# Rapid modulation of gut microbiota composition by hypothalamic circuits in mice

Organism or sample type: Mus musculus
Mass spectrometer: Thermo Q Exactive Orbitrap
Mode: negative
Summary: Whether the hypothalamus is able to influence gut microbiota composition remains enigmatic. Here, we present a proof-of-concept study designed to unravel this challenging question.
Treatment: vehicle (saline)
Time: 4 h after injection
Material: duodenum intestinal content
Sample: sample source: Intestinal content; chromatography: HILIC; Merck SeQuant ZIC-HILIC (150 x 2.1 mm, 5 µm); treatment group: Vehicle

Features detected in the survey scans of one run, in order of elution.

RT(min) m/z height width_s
10.34 254.9817 3.5e6 16
10.34 185.0229 1.4e6 9
10.34 187.9427 1.3e6 28
10.50 128.0367 5.8e6 44
10.50 366.0802 4.4e6 13
10.50 143.0362 3.5e6 19
10.50 117.0207 3.4e6 35
10.50 135.0310 1.5e6 32
10.50 87.0094 1.4e6 25
10.50 209.0673 1.2e6 50
10.50 206.1040 9.2e5 19
10.50 178.0520 9.1e5 44
10.55 91.0044 2.1e8 13
10.55 207.0517 6.3e6 167
10.55 113.0258 5.2e6 41
10.55 239.0775 1.8e6 47
10.55 148.0450 1.1e6 57
10.60 93.0086 2.0e6 38
10.60 177.0414 1.9e6 48
10.66 130.0886 1.1e6 76
10.71 118.9320 1.3e6 19
10.76 128.9609 1.7e8 19
10.76 296.8823 1.3e7 16
10.76 212.9216 1.1e7 19
10.76 380.8437 5.6e6 16
10.76 464.8047 2.4e6 13
10.76 548.7649 1.4e6 13
10.81 193.0361 2.1e6 48
10.87 91.0014 1.5e6 39
10.92 91.0044 2.2e8 32
10.98 124.0087 1.7e8 13
10.98 163.0259 1.1e6 39
11.03 466.1237 1.1e7 13
11.09 387.1151 4.5e7 13
11.09 404.1049 9.8e6 13
11.09 341.1094 6.6e6 13
11.09 377.0859 2.0e6 16
11.14 118.0524 4.6e7 10
11.14 133.0155 2.6e7 29
11.14 460.1671 9.5e6 13
